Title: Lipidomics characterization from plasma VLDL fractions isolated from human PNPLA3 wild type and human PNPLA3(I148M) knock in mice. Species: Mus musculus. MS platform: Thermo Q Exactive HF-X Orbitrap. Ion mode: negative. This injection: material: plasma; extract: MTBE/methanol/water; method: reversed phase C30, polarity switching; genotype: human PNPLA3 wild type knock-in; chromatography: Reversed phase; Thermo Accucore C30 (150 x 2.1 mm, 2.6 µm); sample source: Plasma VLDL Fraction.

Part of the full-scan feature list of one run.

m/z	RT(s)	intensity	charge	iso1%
356.9011	1047	1.8e5	-	-
511.4737	1047	1.6e5	-	-
280.0900	1047	1.3e5	-	-
357.1162	1049	9.8e4	-	-
247.7949	1049	6.8e4	-	-
346.9975	1049	6.4e4	-	-
250.1601	1050	1.0e5	-	-
840.9448	1050	8.3e4	-	-
399.9601	1050	7.2e4	-	-
219.0983	1050	6.9e4	-	-
637.5901	1050	6.0e4	-	-
500.9067	1051	6.9e4	-	-
652.8285	1051	6.5e4	-	-
582.8819	1051	6.2e4	-	-
339.9046	1051	5.4e4	-	-
582.9084	1052	7.3e4	-	-
357.1531	1053	9.3e4	-	-
294.1792	1053	5.4e4	-	-
920.9519	1054	7.6e4	-	-
467.9480	1054	6.0e4	-	-
230.0414	1054	8.5e4	-	-
353.9548	1055	1.4e5	-	-
311.1691	1055	1.1e5	-	-
567.5364	1055	1.0e5	-	-
762.6031	1056	1.0e5	-	-
208.0493	1056	8.3e4	-	-
624.8595	1056	8.0e4	-	-
427.1563	1056	6.8e4	-	-
413.0906	1057	8.2e4	-	-
315.0819	1058	8.6e4	-	-
610.8418	1058	7.8e4	-	-
983.8402	1059	1.4e5	1	73
262.1238	1059	6.2e4	-	-
248.9371	1060	1.6e5	-	-
467.9483	1060	8.1e4	-	-
235.9191	1060	7.0e4	-	-
428.1010	1060	5.7e4	-	-
346.9971	1061	7.9e4	-	-
690.9550	1061	7.0e4	-	-
496.4826	1062	9.2e4	-	-
294.1793	1062	8.3e4	-	-
425.4005	1062	6.3e4	-	-
536.8638	1062	8.0e4	-	-
652.8291	1062	7.5e4	-	-
301.5264	1062	7.3e4	-	-
248.8263	1063	8.4e4	-	-
640.8100	1063	7.3e4	-	-
357.1150	1064	1.2e5	-	-
231.0485	1064	8.2e4	-	-
238.0078	1064	6.6e4	-	-
266.9102	1065	9.9e4	-	-
371.1687	1065	6.3e4	-	-
292.0902	1066	6.0e4	-	-
540.5089	1066	5.5e4	-	-
278.1110	1067	9.1e4	-	-
225.8969	1067	8.2e4	-	-
358.0868	1068	8.7e4	-	-
920.9521	1068	8.3e4	-	-
845.6750	1068	8.1e4	-	-
219.0984	1068	7.3e4	-	-
550.8803	1069	8.9e4	-	-
567.5366	1069	8.1e4	-	-
550.9450	1069	6.5e4	-	-
372.1271	1069	9.8e4	-	-
245.9890	1069	9.1e4	-	-
249.0142	1069	8.2e4	-	-
238.9317	1069	7.8e4	-	-
250.1602	1069	7.4e4	-	-
624.8596	1070	8.0e4	-	-
227.0281	1071	1.0e5	-	-
285.9092	1071	9.5e4	-	-
247.9829	1071	7.5e4	-	-
439.8892	1071	7.2e4	-	-
262.1237	1071	6.7e4	-	-
229.1077	1071	5.5e4	-	-
554.8739	1072	1.0e5	-	-
259.9359	1072	9.4e4	-	-
294.1794	1072	7.7e4	-	-
642.8069	1072	5.9e4	-	-
224.9471	1073	1.5e5	-	-
991.9024	1075	1.1e5	-	-
225.8970	1075	9.5e4	-	-
582.8817	1075	7.8e4	-	-
484.9547	1075	7.3e4	-	-
362.9414	1076	8.4e4	-	-
455.4110	1076	5.8e4	-	-
481.4633	1076	2.2e5	-	-
207.9309	1076	1.0e5	-	-
582.9089	1076	9.4e4	-	-
920.9517	1076	8.8e4	-	-
552.9423	1076	6.5e4	-	-
540.8576	1077	9.8e4	-	-
500.4390	1077	6.8e4	-	-
325.0339	1077	6.3e4	-	-
414.9852	1078	5.0e4	-	-
640.8100	1079	8.2e4	-	-
762.6024	1079	7.9e4	-	-
692.6205	1080	1.1e5	-	-
218.0781	1081	1.3e5	-	-
245.9890	1081	8.2e4	-	-
230.0975	1082	1.0e5	-	-
602.8531	1082	6.3e4	-	-
560.8763	1083	1.9e5	-	-
498.7849	1083	1.6e5	-	-
357.1152	1083	1.1e5	-	-
337.9064	1083	9.1e4	-	-
208.0725	1083	8.4e4	-	-
538.9264	1084	8.6e4	-	-
238.9318	1084	8.6e4	-	-
262.9895	1084	7.2e4	-	-
840.9458	1085	7.3e4	-	-
243.0604	1088	1.1e5	-	-
500.9065	1088	7.9e4	-	-
231.0485	1088	7.3e4	-	-
565.5570	1088	7.0e4	-	-
482.9575	1089	1.0e5	-	-
231.1101	1089	9.6e4	-	-
666.6053	1089	9.4e4	-	-
306.9195	1089	9.4e4	-	-
241.0948	1089	8.2e4	-	-
525.4903	1089	6.9e4	-	-
238.0078	1089	6.3e4	-	-
690.9557	1089	5.5e4	-	-
743.5959	1090	7.9e4	-	-
264.9343	1090	7.3e4	-	-
292.0902	1090	6.2e4	-	-
212.9108	1091	1.6e5	-	-
455.4113	1091	7.5e4	-	-
236.1056	1091	7.4e4	-	-
634.8810	1092	5.2e4	-	-
496.4827	1093	8.0e4	-	-
228.9053	1094	6.0e4	-	-
384.0839	1094	6.0e4	-	-
427.9715	1095	8.5e4	-	-
313.0467	1095	6.8e4	-	-
285.9092	1096	6.9e4	-	-
317.9656	1097	8.4e4	-	-
427.1566	1097	7.5e4	-	-
238.9318	1097	6.9e4	-	-
253.0893	1098	7.1e4	-	-
386.1299	1098	7.0e4	-	-
540.5084	1098	6.8e4	-	-
245.9889	1098	6.8e4	-	-
232.9318	1099	1.3e5	-	-
859.6920	1099	1.2e5	-	-
758.9428	1099	7.9e4	-	-
920.9515	1099	7.1e4	-	-
536.8639	1099	6.7e4	-	-
356.9013	1100	2.1e5	-	-
560.8763	1100	1.3e5	-	-
202.9179	1100	1.2e5	-	-
457.1669	1100	7.9e4	-	-
390.8712	1100	7.0e4	-	-
362.8760	1101	1.4e5	-	-
229.9376	1101	5.4e4	-	-
539.5051	1102	1.6e5	-	-
266.9103	1102	9.9e4	-	-
203.0205	1102	9.0e4	-	-
249.1207	1102	7.0e4	-	-
250.1605	1103	7.8e4	-	-
247.7941	1103	7.8e4	-	-
500.4395	1103	7.4e4	-	-
595.5680	1103	6.4e4	-	-
731.6229	1104	9.5e4	-	-
399.9597	1104	6.8e4	-	-
719.5867	1105	9.0e4	-	-
793.6295	1105	7.0e4	-	-
315.0820	1106	8.3e4	-	-
262.1235	1106	7.6e4	-	-
484.9547	1106	7.4e4	-	-
991.9034	1107	1.4e5	-	-
485.4202	1107	7.3e4	-	-
514.9213	1107	7.1e4	-	-
455.4112	1107	7.0e4	-	-
1079.8580	1108	1.5e5	1	77
374.9072	1108	8.7e4	-	-
207.9309	1108	7.5e4	-	-
553.5217	1108	6.5e4	-	-
232.9318	1109	1.1e5	-	-
1029.8697	1109	8.1e4	-	-
439.8893	1109	6.8e4	-	-
342.0532	1110	8.5e4	-	-
372.1269	1110	7.9e4	-	-
208.0493	1110	7.1e4	-	-
244.1067	1111	7.5e4	-	-
690.9556	1112	8.1e4	-	-
301.5249	1112	6.9e4	-	-
328.9043	1112	6.6e4	-	-
568.8927	1113	9.0e4	-	-
344.0910	1113	8.6e4	-	-
550.9451	1113	8.1e4	-	-
230.0975	1113	7.8e4	-	-
743.5945	1113	7.0e4	-	-
500.4394	1114	1.0e5	-	-
250.9642	1114	8.2e4	-	-
386.1301	1114	6.6e4	-	-
224.9473	1115	1.4e5	-	-
231.1101	1115	1.1e5	-	-
538.5290	1115	7.8e4	-	-
248.7296	1115	1.1e5	-	-
534.9316	1115	5.4e4	-	-
238.0078	1116	9.7e4	-	-
356.9011	1116	7.0e4	-	-
584.5331	1116	6.4e4	-	-
317.9657	1117	8.0e4	-	-
236.1056	1117	7.0e4	-	-
294.1794	1117	6.8e4	-	-
500.9066	1117	6.3e4	-	-
390.8710	1117	6.3e4	-	-
313.0466	1118	7.5e4	-	-
427.1565	1118	7.1e4	-	-
535.9355	1118	7.0e4	-	-
257.1256	1118	6.1e4	-	-
400.1090	1118	5.5e4	-	-
285.9092	1119	9.5e4	-	-
610.8428	1119	7.6e4	-	-
642.8077	1120	7.6e4	-	-
241.0947	1120	7.4e4	-	-
304.9146	1121	8.1e4	-	-
421.9423	1121	5.1e4	-	-
362.9415	1122	1.1e5	-	-
300.9763	1122	8.0e4	-	-
541.4838	1122	7.0e4	-	-
713.6210	1122	6.2e4	-	-
374.9068	1122	5.9e4	-	-
514.8937	1123	9.9e4	-	-
218.0781	1123	8.6e4	-	-
467.9483	1123	8.6e4	-	-
758.9427	1125	8.3e4	-	-
367.9071	1125	7.8e4	-	-
244.1068	1125	6.4e4	-	-
654.8258	1125	6.1e4	-	-
229.1080	1125	5.7e4	-	-
248.9368	1126	1.6e5	-	-
414.1247	1126	1.0e5	-	-
690.9561	1126	9.6e4	-	-
260.9161	1126	9.0e4	-	-
230.0976	1126	8.6e4	-	-
536.8638	1126	8.5e4	-	-
250.1602	1126	8.0e4	-	-
396.8915	1127	1.3e5	-	-
248.8275	1127	7.7e4	-	-
248.7297	1128	1.3e5	-	-
427.9717	1128	9.3e4	-	-
231.0488	1128	5.4e4	-	-
248.9493	1129	2.0e5	-	-
743.5955	1129	8.2e4	-	-
249.1183	1129	9.3e4	-	-
356.9013	1130	7.3e4	-	-
264.9344	1131	9.7e4	-	-
427.1564	1131	8.0e4	-	-
485.4203	1131	7.3e4	-	-
624.8595	1132	1.2e5	-	-
357.1162	1132	1.2e5	-	-
386.1298	1132	7.2e4	-	-
246.1211	1132	5.9e4	-	-
224.9459	1134	1.5e5	-	-
399.9599	1134	7.0e4	-	-
920.9511	1134	6.2e4	-	-
513.4517	1135	7.8e4	-	-
292.0902	1136	8.6e4	-	-
509.4944	1136	2.2e5	1	52
538.5292	1136	7.8e4	-	-
208.0726	1136	7.3e4	-	-
538.9263	1137	1.1e5	-	-
301.5257	1137	7.7e4	-	-
288.9364	1137	6.4e4	-	-
736.5858	1137	5.5e4	-	-
273.1206	1138	8.7e4	-	-
656.8866	1138	6.2e4	-	-
550.9453	1139	9.0e4	-	-
385.9392	1139	8.7e4	-	-
772.9591	1139	8.0e4	-	-
543.0276	1139	7.2e4	-	-
482.9577	1139	6.9e4	-	-
229.1080	1139	5.6e4	-	-
249.1199	1140	9.1e4	-	-
840.9457	1140	8.7e4	-	-
428.1015	1140	8.7e4	-	-
375.1639	1140	7.7e4	-	-
719.5872	1140	7.5e4	-	-
337.9065	1140	7.1e4	-	-
425.4005	1141	7.8e4	-	-
667.6243	1141	7.2e4	-	-
247.0941	1141	6.3e4	-	-
553.5221	1142	7.5e4	-	-
536.8640	1142	7.1e4	-	-
582.9093	1142	5.9e4	-	-
694.6367	1144	1.2e5	-	-
207.9308	1144	9.4e4	-	-
248.7297	1145	1.3e5	-	-
568.8926	1145	8.0e4	-	-
313.0466	1146	1.1e5	-	-
595.5683	1146	1.1e5	-	-
550.8809	1146	8.6e4	-	-
541.4835	1146	7.7e4	-	-
229.9374	1146	5.1e4	-	-
248.8299	1147	9.5e4	-	-
253.0891	1147	7.5e4	-	-
294.1792	1147	6.4e4	-	-
736.5862	1148	1.1e5	-	-
793.6301	1148	8.8e4	-	-
500.9063	1148	7.3e4	-	-
483.4427	1149	9.7e4	-	-
346.9975	1150	6.8e4	-	-
513.4518	1151	8.7e4	-	-
455.4111	1151	7.9e4	-	-
387.1145	1151	6.0e4	-	-
317.9655	1151	9.3e4	-	-
248.8265	1151	7.5e4	-	-
224.9491	1152	1.4e5	-	-
367.9072	1152	1.0e5	-	-
212.9106	1152	1.0e5	-	-
639.5933	1152	9.7e4	-	-
247.9831	1152	8.3e4	-	-
656.8859	1152	7.8e4	-	-
208.0726	1152	7.0e4	-	-
235.9192	1153	7.8e4	-	-
640.8098	1153	7.1e4	-	-
249.1181	1154	8.6e4	-	-
238.0077	1154	7.3e4	-	-
243.0604	1155	1.0e5	-	-
538.5296	1155	8.5e4	-	-
536.8641	1155	8.0e4	-	-
375.1641	1156	6.7e4	-	-
624.8599	1157	7.1e4	-	-
396.8915	1158	9.6e4	-	-
510.8823	1158	6.5e4	-	-
442.8949	1158	8.7e4	-	-
285.9675	1158	7.8e4	-	-
414.1246	1158	7.7e4	-	-
568.5395	1158	7.1e4	-	-
259.9357	1158	6.9e4	-	-
236.1056	1158	6.5e4	-	-
285.9092	1159	9.3e4	-	-
219.0984	1159	8.4e4	-	-
253.0892	1159	8.0e4	-	-
582.8818	1159	8.0e4	-	-
372.1271	1160	1.0e5	-	-
482.9574	1160	9.8e4	-	-
262.9895	1160	8.1e4	-	-
249.2140	1160	8.0e4	-	-
337.9065	1160	6.9e4	-	-
439.8893	1160	6.8e4	-	-
471.1472	1160	5.9e4	-	-
250.1605	1161	8.4e4	-	-
510.4978	1161	7.2e4	-	-
225.8970	1162	8.0e4	-	-
525.4706	1162	6.4e4	-	-
264.9345	1163	1.0e5	-	-
300.1316	1163	5.7e4	-	-
342.0533	1164	7.4e4	-	-
332.9222	1164	6.0e4	-	-
384.9487	1165	1.4e5	-	-
358.0864	1165	9.2e4	-	-
411.3849	1165	8.1e4	-	-
428.1019	1165	7.9e4	-	-
250.9643	1165	7.8e4	-	-
421.9423	1165	6.7e4	-	-
264.0953	1165	6.6e4	-	-
838.9485	1166	1.4e5	-	-
229.9158	1166	8.1e4	-	-
457.1669	1166	7.9e4	-	-
231.0485	1166	7.8e4	-	-
639.5931	1166	9.3e4	-	-
228.9795	1166	5.0e4	-	-
654.8258	1167	8.3e4	-	-
623.5999	1167	8.0e4	-	-
213.0990	1167	7.7e4	-	-
400.1089	1167	6.5e4	-	-
241.0946	1168	9.2e4	-	-
375.1641	1168	8.5e4	-	-
374.9071	1168	8.3e4	-	-
247.9831	1168	7.2e4	-	-
652.8289	1168	7.2e4	-	-
356.9011	1169	8.5e4	-	-
920.9517	1170	9.6e4	-	-
719.5873	1170	8.8e4	-	-
455.4110	1170	6.6e4	-	-
315.0820	1171	8.4e4	-	-
362.9414	1172	1.0e5	-	-
1011.8711	1172	7.5e4	-	-
731.6225	1173	7.5e4	-	-
236.1056	1173	7.4e4	-	-
467.9482	1173	8.3e4	-	-
301.5250	1173	6.4e4	-	-
567.5366	1174	1.4e5	-	-
207.9308	1174	8.8e4	-	-
257.1255	1174	7.3e4	-	-
656.8230	1175	1.1e5	-	-
230.0975	1175	9.8e4	-	-
624.8596	1176	7.5e4	-	-
538.5296	1176	7.2e4	-	-
266.9103	1177	9.9e4	-	-
427.1563	1177	9.5e4	-	-
367.9071	1177	9.3e4	-	-
656.8861	1178	8.0e4	-	-
538.9266	1178	7.9e4	-	-
758.9435	1178	5.6e4	-	-
553.5221	1179	8.4e4	-	-
